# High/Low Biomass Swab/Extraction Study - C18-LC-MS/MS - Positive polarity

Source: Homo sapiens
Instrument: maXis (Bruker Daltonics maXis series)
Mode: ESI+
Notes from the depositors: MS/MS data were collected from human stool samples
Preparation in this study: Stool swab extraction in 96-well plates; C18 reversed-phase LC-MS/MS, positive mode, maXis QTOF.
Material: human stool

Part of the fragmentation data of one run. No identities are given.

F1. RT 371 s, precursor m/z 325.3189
99.0440 | 310
109.0972 | 394
130.0889 | 469
157.0500 | 310
191.0392 | 371
194.1155 | 363
253.9124 | 416
267.2203 | 325
267.2983 | 295
275.1598 | 356
278.0001 | 371
282.3128 | 295
284.0057 | 303
285.0218 | 348
285.2837 | 356
295.1565 | 348
310.2333 | 295
325.3218 | 999

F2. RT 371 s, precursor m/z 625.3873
281.1448 | 238
287.1505 | 158
296.8839 | 148
303.0303 | 165
303.1445 | 165
309.2046 | 186
337.2174 | 152
346.8286 | 162
346.9952 | 158
371.1447 | 158
371.2251 | 183
476.8553 | 172
554.8612 | 155
586.8559 | 231
601.0479 | 179
613.3297 | 196
622.0232 | 289
625.3914 | 999

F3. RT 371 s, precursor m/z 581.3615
189.0412 | 198
232.9325 | 215
251.0565 | 306
253.1652 | 211
260.1181 | 228
268.1116 | 233
311.1830 | 202
316.1797 | 211
328.0617 | 198
365.1328 | 207
370.8728 | 233
409.1634 | 271
412.1408 | 220
421.0480 | 254
480.0909 | 362
523.2993 | 207
576.2123 | 211
581.3651 | 999

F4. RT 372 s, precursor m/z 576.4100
121.0605 | 479
133.0857 | 403
150.9757 | 554
165.0920 | 378
167.1205 | 520
175.9102 | 437
177.1081 | 428
254.0993 | 395
277.2183 | 428
292.0904 | 495
318.1661 | 487
329.0022 | 420
337.1056 | 907
365.1338 | 999
366.1364 | 420
448.2650 | 411
494.1498 | 445
576.4062 | 722

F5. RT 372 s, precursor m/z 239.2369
81.0722 | 335
95.0874 | 321
100.0438 | 271
105.0329 | 507
105.0833 | 185
117.0903 | 257
117.9978 | 364
144.9876 | 321
158.0807 | 999
163.0775 | 464
172.0907 | 328
172.8385 | 107
175.0779 | 357
194.1044 | 350
222.1191 | 378
225.1279 | 250

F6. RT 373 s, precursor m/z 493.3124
87.0430 | 264
186.1438 | 415
220.0557 | 264
252.0435 | 298
254.1057 | 286
259.1154 | 236
261.1121 | 292
268.1182 | 370
279.8463 | 247
283.0382 | 342
306.9434 | 370
359.1097 | 348
367.2520 | 258
414.9306 | 326
429.1315 | 393
440.1819 | 236
475.2850 | 236
493.3103 | 999

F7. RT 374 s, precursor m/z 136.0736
93.0435 | 245
95.1262 | 32
136.0728 | 999

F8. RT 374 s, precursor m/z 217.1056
105.0344 | 120
133.9315 | 153
144.1008 | 95
153.1233 | 113
163.2112 | 13
172.0996 | 50
180.0079 | 93
187.9957 | 103
192.0215 | 165
194.0352 | 40
212.8804 | 185
214.8109 | 58
217.1053 | 999

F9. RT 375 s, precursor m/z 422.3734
137.1345 | 455
141.0880 | 528
158.0733 | 504
170.0167 | 552
201.1277 | 536
278.0531 | 471
295.1531 | 544
299.1458 | 520
302.2935 | 455
323.0002 | 463
348.3223 | 755
350.3458 | 495
364.8897 | 536
369.0029 | 601
376.3183 | 666
377.3215 | 633
393.3391 | 690
422.3751 | 999

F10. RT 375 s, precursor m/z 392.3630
97.1105 | 162
138.9096 | 145
142.1314 | 142
156.1717 | 158
179.0994 | 184
192.1703 | 126
241.8802 | 145
275.8264 | 171
303.1168 | 133
305.9653 | 155
340.1848 | 155
349.3739 | 207
351.3716 | 149
354.2060 | 149
367.1490 | 178
368.1592 | 158
370.9953 | 165
392.3650 | 999

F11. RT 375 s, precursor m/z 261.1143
135.0771 | 641
141.0006 | 999
143.1167 | 592
144.0005 | 715
184.0960 | 641
185.1117 | 888
196.0260 | 481
202.0593 | 333
202.0988 | 518
212.8514 | 543
219.1423 | 370
222.0065 | 740
228.1158 | 666
230.7952 | 173
232.2684 | 592
240.0316 | 518
243.0908 | 395

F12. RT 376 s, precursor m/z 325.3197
153.1257 | 178
224.1534 | 326
242.1400 | 230
247.9599 | 226
265.0731 | 226
266.1035 | 235
269.2130 | 191
275.1433 | 226
275.2554 | 182
279.0685 | 230
281.1081 | 243
283.1486 | 239
285.2808 | 174
303.9689 | 182
315.2117 | 187
323.1610 | 213
323.1945 | 287
325.3170 | 999
